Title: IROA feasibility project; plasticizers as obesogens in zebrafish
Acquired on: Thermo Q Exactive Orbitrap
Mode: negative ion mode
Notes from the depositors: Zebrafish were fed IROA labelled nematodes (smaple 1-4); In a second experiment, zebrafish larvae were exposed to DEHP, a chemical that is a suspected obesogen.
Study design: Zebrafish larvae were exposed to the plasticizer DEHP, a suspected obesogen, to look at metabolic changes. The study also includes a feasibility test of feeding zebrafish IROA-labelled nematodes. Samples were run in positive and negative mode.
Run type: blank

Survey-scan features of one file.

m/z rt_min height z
792.529 16.98 2.4e4 -
805.574 16.98 1.5e4 -
144.992 16.98 1.0e4 -
894.410 16.98 9.7e3 -
915.347 16.98 8.0e3 -
861.527 16.98 6.0e3 -
119.061 16.98 6.0e3 -
867.409 16.98 4.6e3 -
768.550 16.98 7.3e3 -
897.565 16.98 6.6e3 -
159.939 16.99 4.9e3 -
149.994 16.99 3.9e4 -
170.944 16.99 1.6e4 -
96.960 16.99 6.2e3 -
262.976 16.99 5.7e3 -
249.964 17.00 6.2e3 -
871.555 17.00 2.8e4 -
896.560 17.00 1.2e4 -
83.036 17.00 1.0e4 -
860.520 17.00 9.0e3 -
163.897 17.00 4.7e3 -
793.535 17.01 1.3e4 -
115.920 17.01 1.0e4 -
211.046 17.01 6.7e3 -
819.546 17.01 6.1e3 -
180.840 17.01 5.8e3 -
539.129 17.01 5.4e3 -
137.047 17.02 3.5e4 -
163.026 17.02 3.2e4 -
160.027 17.02 4.0e4 -
148.063 17.02 3.8e4 -
162.055 17.02 3.7e4 -
150.055 17.02 3.3e4 -
140.047 17.02 3.1e4 -
169.028 17.02 2.8e4 -
151.026 17.02 2.7e4 -
187.074 17.02 2.4e4 -
202.073 17.02 2.3e4 -
201.053 17.02 2.3e4 -
182.035 17.02 2.1e4 -
113.035 17.02 2.0e4 -
225.089 17.02 1.5e4 -
164.058 17.02 9.4e3 -
198.054 17.02 8.9e3 -
227.069 17.02 8.8e3 -
173.059 17.03 4.0e4 -
123.007 17.03 3.1e4 -
200.058 17.03 3.1e4 -
161.035 17.03 2.9e4 -
179.057 17.03 2.9e4 -
148.027 17.03 2.8e4 -
223.074 17.03 2.7e4 -
96.020 17.03 2.6e4 -
174.055 17.03 2.5e4 -
189.053 17.03 1.9e4 -
194.035 17.03 1.8e4 -
224.069 17.03 1.7e4 -
193.027 17.03 1.7e4 -
199.063 17.03 1.7e4 -
100.999 17.03 1.7e4 -
197.047 17.03 1.5e4 -
208.051 17.03 1.1e4 -
199.037 17.03 9.4e3 -
175.038 17.03 7.9e3 -
190.037 17.03 7.6e3 -
173.071 17.03 3.6e4 -
136.039 17.03 2.7e4 -
175.026 17.03 2.1e4 -
181.027 17.03 2.1e4 -
163.039 17.03 2.0e4 -
111.033 17.03 1.6e4 -
215.069 17.03 1.6e4 -
78.009 17.03 1.5e4 -
199.050 17.03 9.9e3 -
212.081 17.03 6.8e3 -
84.009 17.03 3.8e4 -
198.078 17.04 3.9e4 -
135.039 17.04 2.7e4 -
109.024 17.04 2.6e4 -
207.042 17.04 2.4e4 -
185.034 17.04 1.9e4 -
137.023 17.04 1.8e4 -
186.054 17.04 1.2e4 -
201.066 17.04 8.2e3 -
211.064 17.04 7.6e3 -
208.038 17.04 6.3e3 -
159.043 17.04 3.9e4 -
137.036 17.04 3.5e4 -
94.029 17.04 2.6e4 -
148.016 17.04 2.6e4 -
198.042 17.04 2.5e4 -
162.031 17.04 2.4e4 -
196.051 17.04 2.4e4 -
189.042 17.04 1.9e4 -
210.079 17.04 1.8e4 -
186.066 17.04 1.4e4 -
176.046 17.04 1.4e4 -
250.085 17.04 7.6e3 -
187.038 17.04 6.4e3 -
164.047 17.04 3.5e4 -
